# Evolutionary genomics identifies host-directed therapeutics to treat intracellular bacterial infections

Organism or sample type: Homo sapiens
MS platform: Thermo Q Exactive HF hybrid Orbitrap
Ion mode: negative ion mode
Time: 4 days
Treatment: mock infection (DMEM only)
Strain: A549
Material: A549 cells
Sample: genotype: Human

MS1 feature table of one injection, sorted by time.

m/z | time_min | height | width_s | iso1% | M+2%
151.769 | 9.91 | 1.3e5 | 2 | - | -
445.053 | 9.91 | 1.1e5 | 3 | - | -
706.000 | 9.91 | 2.2e5 | 4 | 34 | 24
289.115 | 9.91 | 1.5e5 | 3 | - | -
682.023 | 9.92 | 1.3e5 | 3 | 37 | -
427.470 | 9.92 | 1.1e5 | 4 | - | -
248.077 | 9.93 | 5.0e5 | 3 | 9 | -
96.952 | 9.93 | 2.6e5 | 3 | - | -
202.072 | 9.93 | 1.4e5 | 4 | - | -
378.481 | 9.93 | 1.3e5 | 4 | - | -
726.034 | 9.93 | 1.3e5 | 4 | - | -
377.013 | 9.94 | 3.2e5 | 8 | 14 | -
78.959 | 9.95 | 1.3e6 | 2 | - | -
282.962 | 9.95 | 8.9e5 | 2 | 4 | -
292.923 | 9.95 | 2.1e5 | 2 | - | -
216.928 | 9.95 | 1.7e5 | 2 | - | -
294.871 | 9.95 | 1.4e5 | 2 | - | -
237.897 | 9.95 | 1.3e5 | 7 | - | -
380.939 | 9.95 | 1.3e5 | 2 | - | -
279.908 | 9.95 | 1.1e5 | 2 | - | -
338.066 | 9.95 | 1.1e6 | 2 | 10 | 3
193.024 | 9.95 | 1.9e5 | 9 | - | -
191.030 | 9.95 | 1.1e5 | 9 | - | -
540.054 | 9.96 | 1.0e5 | 3 | - | -
345.007 | 9.97 | 1.6e5 | 5 | - | -
216.919 | 9.97 | 1.6e5 | 4 | - | -
288.987 | 9.98 | 6.1e5 | 3 | 11 | -
216.909 | 9.98 | 5.6e5 | 2 | - | -
187.942 | 9.98 | 5.2e5 | 8 | - | -
195.927 | 9.98 | 4.7e5 | 2 | - | -
97.959 | 9.98 | 4.6e5 | 2 | - | -
196.885 | 9.98 | 4.3e5 | 3 | - | -
264.942 | 9.98 | 3.4e5 | 3 | - | -
176.917 | 9.98 | 2.5e5 | 2 | - | -
229.937 | 9.98 | 2.2e5 | 7 | - | -
449.153 | 9.98 | 2.2e5 | 2 | - | -
136.863 | 9.98 | 2.1e5 | 5 | - | -
633.005 | 9.98 | 1.4e5 | 2 | - | -
346.814 | 9.98 | 1.2e5 | 2 | - | -
78.959 | 9.99 | 1.1e6 | 2 | - | -
132.868 | 9.99 | 6.8e5 | 5 | - | -
237.888 | 9.99 | 5.0e5 | 4 | - | -
134.865 | 9.99 | 4.8e5 | 5 | - | -
232.931 | 9.99 | 4.1e5 | 8 | - | -
319.162 | 9.99 | 2.5e5 | 3 | - | -
164.947 | 9.99 | 1.2e5 | 3 | - | -
346.824 | 9.99 | 1.1e5 | 2 | - | -
79.957 | 9.99 | 1.0e5 | 2 | - | -
307.151 | 9.99 | 1.0e5 | 5 | - | -
266.958 | 9.99 | 9.9e4 | 2 | - | -
292.923 | 10.01 | 1.1e5 | 2 | - | -
61.988 | 10.02 | 5.6e5 | 6 | - | -
87.009 | 10.02 | 3.6e5 | 50 | - | -
91.020 | 10.02 | 2.6e5 | 8 | - | -
370.979 | 10.03 | 7.0e5 | 4 | 9 | 10
296.038 | 10.04 | 3.7e5 | 3 | 10 | 10
564.807 | 10.04 | 2.7e5 | 4 | - | -
716.944 | 10.04 | 1.1e5 | 4 | - | -
62.784 | 10.04 | 1.1e6 | 3 | - | -
126.905 | 10.04 | 8.5e5 | 11 | - | -
62.785 | 10.04 | 6.0e5 | 3 | - | -
587.030 | 10.04 | 4.6e5 | 3 | 17 | 7
141.262 | 10.04 | 4.1e5 | 3 | - | -
663.023 | 10.04 | 3.9e5 | 3 | 17 | -
565.296 | 10.04 | 3.2e5 | 3 | 20 | -
592.008 | 10.04 | 2.9e5 | 3 | 46 | -
664.973 | 10.04 | 2.9e5 | 3 | 31 | 20
141.266 | 10.04 | 2.8e5 | 3 | - | -
564.788 | 10.04 | 2.1e5 | 3 | - | -
751.042 | 10.04 | 1.6e5 | 2 | - | -
62.895 | 10.04 | 1.6e5 | 3 | - | -
402.995 | 10.05 | 7.3e5 | 7 | 13 | -
621.038 | 10.05 | 6.7e5 | 2 | 21 | -
356.989 | 10.05 | 1.8e5 | 3 | - | -
685.005 | 10.05 | 1.3e5 | 3 | - | -
370.969 | 10.05 | 1.2e5 | 2 | - | -
625.022 | 10.05 | 1.1e5 | 2 | - | -
640.997 | 10.05 | 9.8e4 | 3 | - | -
273.002 | 10.06 | 7.6e5 | 3 | 8 | -
576.033 | 10.06 | 1.8e5 | 2 | 51 | -
275.017 | 10.06 | 2.3e5 | 7 | - | -
91.019 | 10.06 | 1.9e5 | 4 | - | -
357.001 | 10.06 | 1.8e5 | 3 | - | -
445.016 | 10.06 | 1.2e5 | 3 | - | -
421.123 | 10.06 | 9.9e4 | 3 | - | -
160.976 | 10.07 | 9.8e5 | 2 | - | -
633.023 | 10.07 | 2.8e5 | 2 | 31 | 21
536.069 | 10.08 | 1.1e5 | 2 | - | -
90.988 | 10.09 | 2.3e5 | 3 | - | -
588.075 | 10.10 | 7.1e5 | 3 | 23 | -
523.058 | 10.11 | 1.7e5 | 2 | 22 | -
89.024 | 10.11 | 1.1e6 | 1 | - | -
447.049 | 10.11 | 1.3e5 | 2 | 27 | 25
652.047 | 10.12 | 3.3e5 | 4 | 17 | -
387.117 | 10.12 | 1.0e5 | 7 | - | -
353.004 | 10.12 | 9.3e5 | 3 | 9 | 3
210.950 | 10.12 | 6.5e5 | 10 | 11 | 14
114.989 | 10.12 | 5.8e5 | 4 | 3 | 14
130.984 | 10.12 | 5.6e5 | 10 | - | -
272.959 | 10.12 | 4.8e5 | 4 | 31 | 31
304.909 | 10.12 | 3.2e5 | 10 | 18 | 20
640.141 | 10.12 | 1.9e5 | 2 | 24 | -
164.944 | 10.12 | 1.9e5 | 9 | 12 | -
226.966 | 10.12 | 1.5e5 | 10 | - | -
278.925 | 10.12 | 9.9e4 | 4 | - | -
61.988 | 10.13 | 6.6e5 | 11 | - | -
177.034 | 10.15 | 2.0e5 | 4 | - | -
306.077 | 10.16 | 4.5e5 | 3 | 8 | -
67.906 | 10.16 | 3.1e5 | 3 | - | -
709.122 | 10.16 | 2.9e5 | 3 | 29 | 15
665.065 | 10.16 | 2.6e5 | 3 | 30 | 27
67.907 | 10.16 | 1.8e5 | 3 | - | -
152.786 | 10.16 | 1.1e5 | 3 | - | -
731.092 | 10.16 | 1.0e5 | 3 | 50 | 30
633.113 | 10.17 | 5.2e5 | 3 | 42 | 31
622.130 | 10.17 | 1.5e5 | 3 | 65 | -
353.059 | 10.17 | 5.5e5 | 3 | 11 | 8
247.039 | 10.18 | 1.6e5 | 7 | - | -
158.943 | 10.19 | 1.3e5 | 5 | - | -
78.959 | 10.21 | 6.7e5 | 1 | - | -
427.026 | 10.22 | 1.6e5 | 19 | - | -
485.199 | 10.22 | 1.3e5 | 2 | 23 | -
241.059 | 10.22 | 2.1e5 | 15 | - | -
96.953 | 10.23 | 1.6e5 | 2 | - | -
78.959 | 10.23 | 7.7e5 | 4 | - | -
423.030 | 10.23 | 1.4e5 | 12 | - | -
474.059 | 10.23 | 1.0e5 | 3 | - | -
786.208 | 10.24 | 1.1e5 | 2 | 37 | -
426.022 | 10.24 | 1.3e6 | 25 | - | -
406.964 | 10.24 | 3.6e5 | 5 | 19 | 16
308.978 | 10.24 | 3.5e5 | 4 | - | -
604.070 | 10.24 | 3.1e5 | 2 | 19 | -
111.009 | 10.24 | 2.9e5 | 3 | - | -
370.979 | 10.24 | 2.6e5 | 2 | - | -
360.970 | 10.24 | 2.5e5 | 3 | - | -
282.962 | 10.24 | 2.1e5 | 3 | - | -
402.011 | 10.24 | 2.1e5 | 11 | 12 | -
438.914 | 10.24 | 1.4e5 | 3 | - | -
535.085 | 10.24 | 1.1e5 | 5 | 72 | -
469.993 | 10.25 | 2.1e5 | 4 | 35 | -
84.748 | 10.25 | 2.1e5 | 3 | - | -
369.590 | 10.25 | 1.9e5 | 2 | 27 | -
300.993 | 10.25 | 1.8e5 | 4 | - | -
436.966 | 10.25 | 1.7e5 | 3 | - | -
84.749 | 10.25 | 1.5e5 | 3 | - | -
678.986 | 10.25 | 1.2e5 | 2 | - | -
524.982 | 10.25 | 1.0e5 | 2 | - | -
64.337 | 10.26 | 1.1e6 | 3 | - | -
64.338 | 10.26 | 6.4e5 | 3 | - | -
144.757 | 10.26 | 4.0e5 | 3 | - | -
315.969 | 10.26 | 4.0e5 | 4 | 21 | -
579.280 | 10.26 | 3.1e5 | 3 | 18 | -
144.761 | 10.26 | 3.0e5 | 3 | - | -
632.947 | 10.26 | 2.7e5 | 4 | 24 | 21
578.763 | 10.26 | 2.4e5 | 3 | 23 | -
300.495 | 10.26 | 2.3e5 | 4 | - | -
64.449 | 10.26 | 1.6e5 | 3 | - | -
316.970 | 10.26 | 1.2e5 | 3 | - | -
605.987 | 10.26 | 1.3e5 | 3 | 49 | -
529.108 | 10.26 | 1.2e5 | 3 | 44 | -
590.513 | 10.26 | 1.1e5 | 3 | 69 | -
299.994 | 10.28 | 7.4e5 | 4 | - | -
600.997 | 10.28 | 3.8e5 | 4 | 33 | 23
90.987 | 10.28 | 2.4e5 | 6 | - | -
590.012 | 10.28 | 2.4e5 | 3 | - | -
348.983 | 10.28 | 2.2e5 | 4 | 29 | -
322.997 | 10.28 | 1.0e5 | 4 | - | -
158.941 | 10.29 | 1.7e5 | 2 | - | -
164.944 | 10.29 | 1.3e5 | 3 | - | -
126.905 | 10.30 | 8.7e5 | 12 | - | -
78.959 | 10.30 | 6.2e5 | 2 | - | -
272.959 | 10.30 | 2.7e5 | 2 | - | -
159.017 | 10.30 | 1.3e5 | 2 | - | -
226.966 | 10.30 | 1.0e5 | 7 | - | -
90.988 | 10.30 | 2.3e5 | 5 | - | -
126.905 | 10.33 | 8.8e5 | 5 | - | -
78.959 | 10.33 | 5.8e5 | 3 | - | -
61.988 | 10.33 | 5.6e5 | 2 | - | -
368.999 | 10.33 | 3.9e5 | 4 | - | -
442.017 | 10.33 | 3.2e5 | 15 | 12 | -
547.957 | 10.33 | 2.9e5 | 17 | 13 | -
638.031 | 10.33 | 2.7e5 | 3 | - | -
91.020 | 10.33 | 1.5e5 | 3 | - | -
529.108 | 10.36 | 3.0e5 | 2 | 37 | -
61.988 | 10.37 | 5.4e5 | 1 | - | -
78.959 | 10.38 | 5.5e5 | 4 | - | -
126.905 | 10.41 | 7.9e5 | 1 | - | -
90.988 | 10.41 | 2.2e5 | 3 | - | -
90.988 | 10.42 | 1.8e5 | 1 | - | -
436.966 | 10.42 | 1.1e5 | 4 | - | -
78.959 | 10.45 | 5.1e5 | 2 | - | -
102.949 | 10.46 | 3.6e5 | 36 | - | -
524.929 | 10.46 | 1.1e5 | 12 | - | -
175.959 | 10.46 | 9.8e4 | 19 | - | -
78.959 | 10.48 | 4.8e5 | 2 | - | -
96.952 | 10.49 | 1.2e5 | 5 | - | -
226.928 | 10.50 | 1.3e5 | 20 | - | -
61.988 | 10.50 | 5.5e5 | 4 | - | -
78.959 | 10.50 | 4.7e5 | 5 | - | -
126.905 | 10.51 | 8.1e5 | 1 | - | -
160.842 | 10.51 | 1.0e5 | 1 | - | -
301.949 | 10.52 | 1.0e5 | 24 | - | -
61.988 | 10.52 | 4.8e5 | 2 | - | -
126.905 | 10.53 | 8.1e5 | 2 | - | -
91.020 | 10.54 | 2.1e5 | 7 | - | -
576.911 | 10.55 | 1.8e5 | 27 | - | -
126.905 | 10.55 | 8.0e5 | 2 | - | -
604.906 | 10.55 | 3.5e5 | 27 | - | -
102.949 | 10.55 | 3.4e5 | 3 | - | -
87.009 | 10.55 | 2.8e5 | 2 | - | -
558.900 | 10.55 | 1.6e5 | 26 | - | -
90.988 | 10.55 | 2.1e5 | 1 | - | -
91.021 | 10.55 | 1.3e5 | 2 | - | -
61.988 | 10.58 | 5.1e5 | 3 | - | -
102.949 | 10.58 | 3.5e5 | 3 | - | -
290.436 | 10.58 | 3.2e5 | 19 | - | -
146.961 | 10.59 | 1.1e5 | 19 | - | -
96.988 | 10.60 | 1.0e5 | 3 | - | -
78.959 | 10.60 | 4.4e5 | 3 | - | -
126.905 | 10.61 | 8.7e5 | 3 | - | -
581.879 | 10.61 | 2.1e5 | 16 | - | -
535.873 | 10.61 | 1.4e5 | 14 | 16 | -
320.886 | 10.61 | 1.3e5 | 25 | - | -
96.953 | 10.61 | 1.1e5 | 7 | - | -
505.989 | 10.61 | 1.1e5 | 23 | - | -
102.949 | 10.62 | 3.8e5 | 3 | - | -
91.019 | 10.63 | 1.7e5 | 2 | - | -
61.988 | 10.63 | 5.7e5 | 2 | - | -
126.905 | 10.63 | 8.5e5 | 2 | - | -
126.905 | 10.68 | 8.3e5 | 2 | - | -
61.988 | 10.69 | 5.7e5 | 6 | - | -
96.987 | 10.69 | 1.0e5 | 5 | - | -
126.905 | 10.71 | 8.9e5 | 1 | - | -
102.949 | 10.72 | 3.6e5 | 5 | - | -
575.630 | 10.74 | 1.7e5 | 3 | 45 | -
102.949 | 10.76 | 3.9e5 | 2 | - | -
401.416 | 10.78 | 6.6e5 | 19 | 8 | -
597.152 | 10.78 | 2.6e5 | 3 | 52 | -
401.917 | 10.78 | 1.5e5 | 17 | 35 | -
126.905 | 10.78 | 9.5e5 | 2 | - | -
61.988 | 10.78 | 6.9e5 | 3 | - | -
78.959 | 10.78 | 4.5e5 | 3 | - | -
240.914 | 10.78 | 1.1e5 | 52 | - | -
102.949 | 10.79 | 3.9e5 | 2 | - | -
90.987 | 10.79 | 2.2e5 | 9 | - | -
96.952 | 10.79 | 1.0e5 | 6 | - | -
126.905 | 10.81 | 9.1e5 | 1 | - | -
389.902 | 10.84 | 2.9e5 | 19 | 8 | -
91.020 | 10.85 | 2.1e5 | 4 | - | -
78.959 | 10.88 | 4.0e5 | 4 | - | -
87.009 | 10.88 | 3.5e5 | 31 | 5 | 7
126.905 | 10.90 | 9.0e5 | 2 | - | -
102.949 | 10.92 | 3.9e5 | 5 | - | -
389.410 | 10.92 | 9.9e4 | 5 | - | -
78.959 | 10.93 | 3.7e5 | 3 | - | -
409.413 | 10.94 | 1.7e5 | 7 | 26 | -
126.905 | 10.94 | 9.2e5 | 6 | - | -
221.903 | 10.94 | 1.5e5 | 52 | - | -
61.988 | 10.95 | 7.1e5 | 1 | - | -
78.959 | 10.97 | 3.9e5 | 2 | - | -
61.988 | 10.98 | 6.6e5 | 1 | - | -
102.949 | 10.98 | 3.9e5 | 7 | - | -
61.988 | 10.99 | 6.9e5 | 1 | - | -
126.905 | 11.02 | 9.2e5 | 4 | - | -
61.988 | 11.02 | 7.4e5 | 2 | - | -
78.959 | 11.02 | 3.9e5 | 4 | - | -
61.988 | 11.06 | 7.4e5 | 3 | - | -
126.905 | 11.10 | 9.1e5 | 3 | - | -
61.988 | 11.10 | 8.1e5 | 4 | - | -
78.959 | 11.12 | 3.7e5 | 2 | - | -
91.019 | 11.13 | 2.1e5 | 6 | - | -
61.988 | 11.17 | 7.8e5 | 2 | - | -
126.905 | 11.19 | 9.5e5 | 3 | - | -
61.988 | 11.19 | 8.6e5 | 3 | - | -
78.959 | 11.19 | 3.7e5 | 2 | - | -
126.905 | 11.21 | 9.8e5 | 4 | - | -
90.988 | 11.22 | 2.1e5 | 2 | - | -
102.949 | 11.22 | 3.9e5 | 6 | - | -
61.988 | 11.23 | 9.5e5 | 2 | - | -
78.959 | 11.23 | 3.5e5 | 1 | - | -
90.988 | 11.24 | 2.3e5 | 1 | - | -
78.959 | 11.25 | 3.6e5 | 2 | - | -
61.988 | 11.27 | 8.9e5 | 3 | - | -
87.009 | 11.27 | 3.4e5 | 13 | - | -
78.959 | 11.29 | 3.2e5 | 2 | - | -
126.905 | 11.29 | 9.0e5 | 3 | - | -
90.987 | 11.29 | 2.1e5 | 4 | - | -
102.949 | 11.34 | 3.6e5 | 5 | - | -
78.959 | 11.34 | 3.6e5 | 3 | - | -
90.988 | 11.34 | 2.1e5 | 3 | - | -
91.019 | 11.35 | 2.0e5 | 2 | - | -
61.988 | 11.37 | 9.3e5 | 3 | - | -
78.959 | 11.37 | 3.4e5 | 1 | - | -
87.009 | 11.38 | 3.4e5 | 2 | - | -
61.988 | 11.39 | 9.3e5 | 4 | - | -
87.009 | 11.43 | 3.3e5 | 3 | - | -
126.905 | 11.45 | 9.8e5 | 2 | - | -
87.009 | 11.47 | 3.9e5 | 3 | - | -
126.905 | 11.48 | 9.8e5 | 4 | - | -
102.949 | 11.48 | 3.3e5 | 13 | - | -
61.988 | 11.51 | 9.4e5 | 5 | - | -
78.959 | 11.52 | 3.2e5 | 1 | - | -
126.905 | 11.55 | 9.4e5 | 2 | - | -
126.905 | 11.56 | 9.3e5 | 2 | - | -
78.959 | 11.56 | 3.4e5 | 5 | - | -
87.009 | 11.60 | 3.8e5 | 2 | 5 | -
126.905 | 11.62 | 9.7e5 | 2 | - | -
78.959 | 11.64 | 3.3e5 | 5 | - | -
87.009 | 11.64 | 3.6e5 | 2 | - | -
126.905 | 11.67 | 9.6e5 | 3 | - | -
90.988 | 11.67 | 2.1e5 | 8 | - | -
87.009 | 11.68 | 4.1e5 | 6 | - | -
91.020 | 11.68 | 2.1e5 | 2 | - | -
61.988 | 11.69 | 8.9e5 | 2 | - | -
102.949 | 11.71 | 3.1e5 | 9 | - | -
126.905 | 11.72 | 1.0e6 | 2 | - | -
126.905 | 11.74 | 9.6e5 | 1 | - | -
126.905 | 11.76 | 9.2e5 | 1 | - | -
91.020 | 11.77 | 2.0e5 | 2 | - | -
61.988 | 11.78 | 8.2e5 | 3 | - | -
78.959 | 11.78 | 2.9e5 | 2 | - | -
91.020 | 11.78 | 1.8e5 | 3 | - | -
126.905 | 11.79 | 9.2e5 | 1 | - | -
61.988 | 11.81 | 9.9e5 | 3 | - | -
78.959 | 11.81 | 2.9e5 | 3 | - | -
126.905 | 11.84 | 9.9e5 | 3 | - | -
90.987 | 11.84 | 2.0e5 | 2 | - | -
126.905 | 11.85 | 1.0e6 | 2 | - | -
61.988 | 11.85 | 8.8e5 | 4 | - | -
78.959 | 11.86 | 2.9e5 | 4 | - | -
89.025 | 11.88 | 1.4e6 | 2 | - | -
126.905 | 11.89 | 1.0e6 | 1 | - | -
146.939 | 11.91 | 1.4e6 | 2 | - | -
126.905 | 11.91 | 9.3e5 | 2 | - | -
61.988 | 11.91 | 8.9e5 | 2 | - | -
78.959 | 11.91 | 2.7e5 | 1 | - | -
102.949 | 11.91 | 2.6e5 | 4 | - | -
126.905 | 11.95 | 1.0e6 | 2 | - | -
78.959 | 11.95 | 2.8e5 | 2 | - | -
126.905 | 11.96 | 1.0e6 | 1 | - | -
78.959 | 11.97 | 2.6e5 | 3 | - | -
